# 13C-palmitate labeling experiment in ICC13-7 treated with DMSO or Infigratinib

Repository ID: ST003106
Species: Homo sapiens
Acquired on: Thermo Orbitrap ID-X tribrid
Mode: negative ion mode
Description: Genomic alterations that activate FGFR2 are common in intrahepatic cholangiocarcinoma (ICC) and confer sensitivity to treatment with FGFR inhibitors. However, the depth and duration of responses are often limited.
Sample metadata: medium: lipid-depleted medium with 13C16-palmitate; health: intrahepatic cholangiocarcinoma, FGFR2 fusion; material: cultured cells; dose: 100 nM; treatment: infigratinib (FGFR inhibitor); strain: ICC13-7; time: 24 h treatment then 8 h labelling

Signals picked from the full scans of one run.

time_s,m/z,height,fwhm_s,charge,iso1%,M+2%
332,176.043,1.4e5,9,1,10,18
332,157.123,9.5e4,7,-,-,-
334,178.051,5.8e5,6,-,-,-
334,262.579,3.2e5,34,2,38,-
334,130.051,3.1e5,7,-,-,-
334,180.034,1.7e5,13,1,7,-
334,156.052,1.5e5,6,-,-,-
334,197.028,1.5e5,9,2,12,-
334,114.935,8.3e4,13,-,-,-
334,180.058,4.7e5,7,-,-,-
334,194.906,1.5e5,5,-,-,-
334,189.034,1.5e5,13,-,-,-
336,178.051,7.3e5,3,-,-,-
336,143.058,1.3e5,11,-,-,-
337,115.040,1.4e6,8,-,-,-
337,175.043,1.3e6,5,-,-,-
337,103.040,5.8e5,9,-,-,-
337,134.895,2.0e5,7,-,-,-
337,111.020,1.5e5,5,-,-,-
338,140.986,3.3e5,12,-,-,-
338,122.976,3.1e5,7,-,-,-
338,131.071,3.1e5,16,-,-,-
338,191.028,2.6e5,15,2,22,-
338,111.020,2.5e5,11,-,-,-
338,168.025,8.7e4,18,-,-,-
340,103.040,1.1e6,7,-,-,-
340,73.030,2.3e5,16,-,-,-
340,204.067,1.3e5,20,1,14,-
340,177.040,1.3e5,27,1,11,-
340,147.066,1.1e5,11,-,-,-
340,180.034,1.1e5,15,1,10,8
340,157.123,8.6e4,8,-,-,-
341,175.043,1.4e6,9,-,-,-
341,134.895,4.6e5,14,-,-,-
341,197.028,1.2e5,11,2,23,-
341,121.029,8.2e4,7,-,-,-
343,130.051,4.0e5,13,-,-,-
343,122.976,2.9e5,9,1,3,-
343,312.172,1.9e5,46,-,-,-
343,194.906,1.5e5,7,-,-,-
343,117.056,1.1e5,15,-,-,-
343,97.030,9.1e4,60,-,-,-
343,79.957,8.7e4,64,-,-,-
344,134.895,2.1e5,5,-,-,-
344,115.004,1.8e5,9,-,-,-
344,122.976,1.3e5,10,1,7,-
344,181.061,9.9e4,7,-,-,-
345,113.036,1.1e5,20,-,-,-
345,77.970,9.2e4,306,-,-,-
345,116.930,8.3e4,9,-,-,-
346,115.040,1.1e6,8,-,-,-
346,140.986,3.5e5,7,-,-,-
346,143.057,2.2e5,7,-,-,-
346,117.929,1.1e5,7,-,-,-
346,132.012,1.1e5,7,-,-,-
347,194.906,1.3e5,4,-,-,-
347,129.019,1.3e5,16,-,-,-
348,166.018,4.3e5,18,-,-,-
348,193.054,2.5e5,14,-,-,-
348,117.929,2.3e5,20,-,-,-
348,189.034,2.1e5,25,-,-,-
348,141.924,1.6e5,7,-,-,-
348,136.892,1.5e5,22,-,-,-
348,144.030,9.3e4,11,1,10,-
349,143.057,6.1e5,13,-,-,-
349,115.004,2.8e5,11,-,-,-
349,122.976,2.4e5,4,-,-,-
349,237.055,1.2e5,38,-,-,-
349,213.078,1.0e5,11,-,-,-
349,129.020,9.1e4,6,-,-,-
350,140.986,1.1e6,7,-,-,-
350,115.040,1.0e6,9,-,-,-
350,134.895,3.0e5,11,-,-,-
350,176.043,1.7e5,25,-,-,-
350,176.045,1.1e5,9,-,-,-
352,115.040,8.9e5,7,-,-,-
352,134.061,3.0e5,11,1,12,4
352,136.068,1.8e5,11,-,-,-
352,194.906,1.4e5,7,-,-,-
352,116.928,1.1e6,9,-,-,-
352,134.895,5.4e5,11,-,-,-
352,179.054,4.8e5,7,1,3,4
352,132.012,2.7e5,7,1,3,-
352,160.062,1.5e5,16,-,-,-
352,141.924,1.1e5,7,-,-,-
354,179.054,7.3e5,11,1,2,2
354,115.040,7.2e5,7,-,-,-
354,149.044,1.2e5,16,-,-,-
355,140.986,5.7e5,4,-,-,-
355,143.058,2.6e5,6,-,-,-
355,131.071,2.4e5,23,-,-,-
355,134.895,2.3e5,7,-,-,-
355,130.051,2.1e5,7,1,14,-
355,117.929,2.1e5,20,-,-,-
356,140.986,1.4e6,7,-,-,-
356,88.040,5.5e5,13,-,-,-
356,157.077,9.4e4,7,-,-,-
356,159.066,8.7e4,11,-,-,-
357,130.051,2.7e5,11,-,-,-
358,143.057,6.5e5,3,1,5,-
358,134.895,4.7e5,7,-,-,-
358,437.214,3.0e5,16,1,26,-
358,122.976,2.9e5,18,-,-,-
358,281.099,2.7e5,20,-,-,-
358,318.029,2.2e5,18,-,-,-
358,95.980,1.6e5,209,-,-,-
358,194.906,1.2e5,11,-,-,-
358,208.073,1.2e5,85,1,14,-
358,96.977,1.2e5,43,-,-,-
358,218.106,1.1e5,14,-,-,-
358,314.092,1.1e5,25,-,-,-
358,208.069,9.3e4,58,1,19,-
359,115.004,1.7e5,7,-,-,-
359,144.067,9.4e4,7,-,-,-
359,133.051,8.9e4,18,-,-,-
359,122.976,8.3e4,5,-,-,-
361,140.986,1.4e6,7,1,2,4
361,88.040,5.0e5,14,-,-,-
361,152.002,3.3e5,9,-,-,-
361,193.054,2.3e5,13,-,-,-
361,240.085,1.1e5,16,-,-,-
361,146.082,1.0e5,15,-,-,-
361,197.028,9.1e4,14,-,-,-
361,175.043,1.1e6,5,-,-,-
361,115.040,7.5e5,18,-,-,-
361,116.928,6.5e5,7,-,-,-
361,140.986,4.9e5,9,1,6,11
361,134.895,1.5e5,8,-,-,-
361,157.077,1.1e5,8,-,-,-
363,180.058,1.5e6,9,1,7,-
363,132.012,7.0e5,11,-,-,-
363,333.091,3.8e5,14,1,19,-
363,189.034,1.6e5,5,-,-,-
363,403.120,1.1e5,67,1,18,-
363,181.051,9.8e4,12,-,-,-
363,394.194,9.6e4,18,-,-,-
363,219.100,8.3e4,14,-,-,-
363,167.035,8.3e4,5,1,12,-
364,115.040,2.5e5,9,-,-,-
364,143.058,1.4e5,7,-,-,-
365,212.075,1.1e6,81,1,10,-
365,289.102,1.0e6,14,1,16,4
365,143.057,9.8e5,9,1,4,-
365,152.002,7.4e5,9,-,-,-
365,157.077,3.4e5,13,-,-,-
365,130.051,2.4e5,7,-,-,-
365,144.067,2.4e5,12,1,7,-
365,115.004,1.9e5,7,-,-,-
365,160.062,1.3e5,25,-,-,-
365,231.045,1.1e5,41,-,-,-
365,167.035,8.5e4,8,1,12,-
366,140.986,1.4e6,14,-,-,-
366,132.012,9.5e5,5,1,5,-
368,103.040,5.0e5,16,-,-,-
368,134.895,3.9e5,27,-,-,-
368,157.051,1.2e5,11,-,-,-
368,185.082,1.1e5,9,-,-,-
368,175.043,1.1e6,5,-,-,-
368,178.051,8.5e5,7,-,-,-
368,189.034,1.9e5,12,-,-,-
370,132.012,1.2e6,7,1,4,-
370,143.057,1.1e6,22,-,-,-
370,122.976,1.9e5,12,1,5,-
370,215.090,1.2e5,44,-,-,-
370,459.146,1.1e5,16,-,-,-
370,194.906,1.1e5,7,-,-,-
370,141.924,1.1e5,19,-,-,-
370,114.934,8.6e4,37,-,-,-
371,175.043,8.0e5,5,-,-,-
371,132.012,7.0e5,9,1,6,-
371,178.051,5.8e5,5,-,-,-
371,116.929,4.5e5,5,-,-,-
371,180.058,3.7e5,9,-,-,-
371,115.040,1.2e5,8,-,-,-
372,152.002,4.9e5,7,-,-,-
373,132.012,1.4e6,7,-,-,-
373,180.058,1.3e6,7,1,7,-
373,130.051,2.3e5,10,-,-,-
373,115.040,2.3e5,14,-,-,-
373,166.018,1.2e5,26,-,-,-
373,157.051,1.1e5,7,-,-,-
373,181.051,8.3e4,5,-,-,-
375,228.127,5.1e5,19,1,15,-
375,152.002,4.5e5,5,-,-,-
375,194.049,3.3e5,3,1,8,7
375,176.043,1.9e5,19,-,-,-
375,287.122,9.0e4,28,-,-,-
375,175.043,9.7e5,5,-,-,-
375,142.036,1.2e5,7,1,1,-
375,115.040,1.1e5,9,-,-,-
377,178.051,1.7e6,7,-,-,-
377,180.058,1.1e6,7,1,6,1
377,136.892,1.3e5,46,-,-,-
378,132.012,1.2e6,7,-,-,-
378,175.043,1.1e6,6,1,20,11
378,180.058,4.5e5,12,1,15,2
378,194.906,9.2e4,16,-,-,-
379,132.012,1.6e6,7,1,4,-
379,180.058,1.1e6,9,1,6,1
379,194.049,5.7e5,6,1,5,-
